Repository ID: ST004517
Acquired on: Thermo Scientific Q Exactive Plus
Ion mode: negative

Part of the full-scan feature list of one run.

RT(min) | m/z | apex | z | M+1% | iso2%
12.84 | 528.142 | 7.1e5 | 1 | 17 | -
12.84 | 506.121 | 4.0e5 | - | - | -
12.84 | 401.266 | 2.6e5 | 1 | 21 | -
12.84 | 266.104 | 1.9e5 | - | - | -
12.84 | 557.118 | 1.2e5 | - | - | -
12.84 | 540.264 | 1.1e5 | 1 | 34 | -
12.84 | 265.158 | 9.7e4 | - | - | -
12.84 | 525.114 | 9.0e4 | - | - | -
12.85 | 435.275 | 7.0e5 | 1 | 27 | -
12.85 | 571.114 | 4.7e5 | 1 | 18 | -
12.85 | 575.109 | 2.5e5 | 1 | 18 | -
12.85 | 639.412 | 2.4e5 | 1 | 40 | -
12.85 | 408.252 | 2.2e5 | - | - | -
12.85 | 513.344 | 1.5e5 | - | - | -
12.85 | 549.116 | 1.5e5 | - | - | -
12.85 | 389.270 | 1.2e5 | 1 | 31 | -
12.85 | 433.296 | 8.9e4 | - | - | -
12.85 | 430.227 | 8.9e4 | - | - | -
12.86 | 419.281 | 6.5e5 | 1 | 23 | -
12.86 | 482.253 | 3.9e5 | 1 | 22 | -
12.86 | 450.196 | 1.3e5 | - | - | -
12.86 | 463.307 | 1.2e5 | 1 | 30 | -
12.86 | 300.124 | 1.1e5 | - | - | -
12.87 | 311.223 | 4.6e5 | 1 | 19 | -
12.87 | 227.166 | 4.0e5 | - | - | -
12.87 | 361.239 | 1.1e5 | - | - | -
12.89 | 494.253 | 2.6e5 | 1 | 23 | -
12.89 | 875.255 | 1.7e5 | - | - | -
12.89 | 570.133 | 1.6e5 | - | - | -
12.89 | 506.250 | 1.3e5 | - | - | -
12.90 | 723.381 | 6.9e5 | 1 | 39 | 10
12.90 | 505.354 | 5.4e5 | 1 | 31 | -
12.90 | 463.112 | 1.9e5 | 1 | 20 | -
12.90 | 450.263 | 1.7e5 | 1 | 35 | -
12.90 | 517.316 | 1.5e5 | - | - | -
12.90 | 534.344 | 1.2e5 | - | - | -
12.90 | 337.239 | 9.4e4 | - | - | -
12.91 | 467.338 | 1.5e5 | - | - | -
12.91 | 507.101 | 1.3e5 | 1 | 23 | -
12.92 | 263.165 | 2.0e5 | 1 | 16 | -
12.92 | 539.340 | 2.0e5 | 1 | 32 | -
12.92 | 398.266 | 1.4e5 | - | - | -
12.93 | 563.120 | 5.1e5 | 1 | 35 | -
12.93 | 505.114 | 2.8e5 | - | - | -
12.93 | 401.182 | 1.5e5 | - | - | -
12.94 | 185.950 | 2.1e5 | - | - | -
12.94 | 326.903 | 1.2e5 | - | - | -
12.94 | 253.937 | 9.1e4 | - | - | -
12.94 | 592.154 | 7.0e5 | 1 | 23 | -
12.94 | 570.133 | 4.5e5 | 1 | 16 | -
12.94 | 635.126 | 3.3e5 | 1 | 19 | -
12.94 | 258.916 | 1.8e5 | - | - | -
12.94 | 277.181 | 1.2e5 | - | - | -
12.94 | 621.131 | 1.1e5 | - | - | -
12.94 | 445.296 | 1.1e5 | - | - | -
12.94 | 151.997 | 1.0e5 | - | - | -
12.96 | 555.300 | 1.3e5 | - | - | -
12.96 | 613.128 | 1.2e5 | - | - | -
12.97 | 506.250 | 2.9e5 | - | - | -
12.97 | 419.280 | 2.4e5 | 1 | 30 | -
12.97 | 639.121 | 1.4e5 | 1 | 22 | 52
12.98 | 375.181 | 3.4e5 | - | - | -
12.98 | 279.233 | 3.1e5 | - | - | -
12.99 | 489.130 | 6.8e5 | 1 | 12 | -
12.99 | 323.223 | 4.6e5 | 1 | 24 | -
12.99 | 999.477 | 3.6e5 | - | - | -
12.99 | 673.145 | 3.3e5 | 1 | 28 | -
12.99 | 528.142 | 2.4e5 | - | - | -
12.99 | 670.141 | 2.4e5 | 1 | 42 | -
12.99 | 453.322 | 2.3e5 | 1 | 32 | -
12.99 | 425.291 | 2.3e5 | - | - | -
12.99 | 451.307 | 1.7e5 | 1 | 29 | -
12.99 | 503.338 | 1.1e5 | 1 | 37 | -
12.99 | 621.394 | 1.1e5 | - | - | -
12.99 | 513.290 | 1.0e5 | - | - | -
13.00 | 454.281 | 9.2e5 | 1 | 31 | -
13.00 | 84.009 | 9.0e5 | 1 | 4 | -
13.00 | 427.262 | 7.0e5 | 1 | 31 | 33
13.00 | 535.310 | 6.6e5 | 1 | 30 | -
13.00 | 537.216 | 5.9e5 | 1 | 35 | 32
13.00 | 285.207 | 4.1e5 | - | - | -
13.00 | 714.508 | 3.4e5 | 1 | 43 | 13
13.00 | 571.114 | 3.3e5 | 1 | 17 | -
13.00 | 87.289 | 2.9e5 | - | - | -
13.00 | 554.279 | 2.3e5 | - | - | -
13.00 | 578.217 | 2.0e5 | 1 | 33 | -
13.00 | 883.554 | 1.9e5 | 1 | 73 | 52
13.00 | 109.324 | 1.8e5 | - | - | -
13.00 | 409.296 | 1.7e5 | 1 | 28 | -
13.00 | 455.211 | 1.6e5 | - | - | -
13.00 | 499.364 | 1.6e5 | - | - | -
13.00 | 491.210 | 1.5e5 | - | - | -
13.00 | 475.306 | 1.5e5 | - | - | -
13.00 | 232.932 | 1.4e5 | - | - | -
13.00 | 465.322 | 1.4e5 | - | - | -
13.00 | 740.524 | 1.3e5 | 1 | 47 | -
13.00 | 114.934 | 1.2e5 | - | - | -
13.00 | 810.574 | 1.1e5 | 1 | 51 | -
13.00 | 87.176 | 1.1e5 | - | - | -
13.00 | 718.459 | 1.0e5 | 1 | 40 | -
13.00 | 567.390 | 9.6e4 | 1 | 37 | -
13.00 | 400.271 | 9.5e4 | - | - | -
13.00 | 565.375 | 9.2e4 | 1 | 41 | -
13.01 | 313.239 | 9.3e5 | 1 | 22 | -
13.01 | 827.664 | 8.0e5 | 1 | 62 | -
13.01 | 1069.689 | 4.7e5 | - | - | -
13.01 | 699.138 | 3.9e5 | 1 | 21 | -
13.01 | 523.364 | 3.8e5 | 1 | 34 | -
13.01 | 477.322 | 3.1e5 | 1 | 31 | -
13.01 | 498.283 | 3.1e5 | 1 | 43 | -
13.01 | 609.133 | 2.8e5 | 1 | 25 | -
13.01 | 525.381 | 2.8e5 | 1 | 34 | -
13.01 | 84.008 | 2.6e5 | - | - | -
13.01 | 557.273 | 2.3e5 | - | - | -
13.01 | 87.065 | 2.2e5 | - | - | -
13.01 | 467.338 | 2.2e5 | - | - | -
13.01 | 762.414 | 1.7e5 | - | - | -
13.01 | 387.275 | 1.1e5 | - | - | -
13.03 | 146.966 | 6.5e5 | - | - | -
13.03 | 656.166 | 6.1e5 | 1 | 23 | -
13.03 | 520.364 | 4.4e5 | 1 | 38 | -
13.03 | 634.146 | 2.8e5 | - | - | -
13.03 | 527.260 | 2.6e5 | 1 | 31 | -
13.03 | 677.140 | 1.3e5 | - | - | -
13.03 | 701.469 | 1.3e5 | 1 | 47 | -
13.03 | 703.133 | 1.2e5 | - | - | -
13.03 | 605.203 | 1.1e5 | - | - | -
13.03 | 508.268 | 1.0e5 | - | - | -
13.03 | 575.109 | 9.7e4 | - | - | -
13.04 | 469.108 | 3.8e5 | - | - | -
13.04 | 339.254 | 2.5e5 | - | - | -
13.04 | 464.279 | 9.1e4 | - | - | -
13.04 | 369.265 | 9.1e4 | - | - | -
13.05 | 455.242 | 2.2e5 | - | - | -
13.05 | 311.223 | 2.2e5 | - | - | -
13.05 | 737.158 | 1.6e5 | 1 | 29 | -
13.05 | 229.181 | 1.6e5 | - | - | -
13.05 | 478.258 | 9.0e4 | - | - | -
13.06 | 434.268 | 3.4e5 | - | - | -
13.06 | 271.192 | 3.2e5 | - | - | -
13.06 | 209.191 | 2.2e5 | - | - | -
13.06 | 293.212 | 2.0e5 | 1 | 25 | -
13.06 | 763.173 | 1.2e5 | 1 | 31 | -
13.06 | 422.268 | 1.1e5 | - | - | -
13.06 | 155.874 | 1.1e5 | - | - | -
13.08 | 409.344 | 7.3e5 | 1 | 23 | -
13.08 | 383.242 | 2.6e5 | - | - | -
13.08 | 635.126 | 1.8e5 | 1 | 20 | -
13.08 | 787.420 | 1.2e5 | - | - | -
13.09 | 592.154 | 5.2e5 | 1 | 26 | -
13.09 | 400.270 | 2.6e5 | - | - | -
13.09 | 570.133 | 2.5e5 | 1 | 20 | -
13.09 | 459.311 | 1.8e5 | 1 | 29 | -
13.09 | 313.079 | 1.7e5 | - | - | -
13.09 | 505.318 | 1.6e5 | 1 | 34 | -
13.09 | 433.296 | 1.5e5 | 1 | 27 | -
13.09 | 229.145 | 1.5e5 | - | - | -
13.09 | 363.254 | 1.4e5 | - | - | -
13.09 | 305.212 | 1.2e5 | - | - | -
13.09 | 303.197 | 1.1e5 | - | - | -
13.09 | 933.243 | 1.1e5 | - | - | -
13.10 | 681.168 | 5.8e5 | 1 | 25 | -
13.10 | 389.270 | 5.6e5 | 1 | 29 | -
13.10 | 699.381 | 3.8e5 | 1 | 39 | -
13.10 | 720.179 | 3.0e5 | 1 | 24 | -
13.10 | 457.258 | 3.0e5 | 1 | 28 | -
13.10 | 474.286 | 2.1e5 | - | - | -
13.10 | 698.158 | 1.4e5 | - | - | -
13.10 | 479.211 | 1.4e5 | 1 | 25 | -
13.10 | 519.130 | 1.3e5 | - | - | -
13.10 | 544.266 | 1.1e5 | 1 | 30 | -
13.10 | 577.375 | 1.1e5 | - | - | -
13.10 | 491.210 | 1.0e5 | - | - | -
13.12 | 572.131 | 7.1e5 | 1 | 19 | -
13.12 | 550.111 | 4.2e5 | - | - | -
13.12 | 444.333 | 1.2e5 | - | - | -
13.12 | 801.193 | 1.0e5 | - | - | -
13.13 | 190.929 | 8.8e5 | - | - | -
13.13 | 577.135 | 1.9e5 | - | - | -
13.13 | 456.134 | 1.8e5 | - | - | -
13.13 | 258.916 | 1.7e5 | - | - | -
13.13 | 371.117 | 1.1e5 | - | - | -
13.13 | 146.924 | 9.0e4 | - | - | -
13.14 | 337.239 | 2.7e5 | 1 | 20 | -
13.14 | 699.138 | 1.3e5 | 1 | 23 | -
13.15 | 464.278 | 5.8e5 | 1 | 26 | -
13.15 | 479.338 | 4.2e5 | 1 | 30 | -
13.15 | 297.168 | 3.2e5 | - | - | -
13.15 | 483.270 | 2.4e5 | 1 | 26 | -
13.15 | 443.349 | 2.3e5 | 1 | 25 | -
13.15 | 392.263 | 2.3e5 | 1 | 35 | -
13.15 | 317.212 | 1.2e5 | - | - | -
13.15 | 977.253 | 1.1e5 | - | - | -
13.15 | 293.249 | 9.6e4 | 1 | 20 | -
13.15 | 522.280 | 9.4e4 | - | - | -
13.16 | 656.166 | 6.3e5 | 1 | 22 | -
13.16 | 575.120 | 4.0e5 | 1 | 30 | -
13.16 | 634.146 | 3.1e5 | - | - | -
13.16 | 433.332 | 2.2e5 | 1 | 28 | -
13.16 | 784.214 | 1.3e5 | 1 | 31 | -
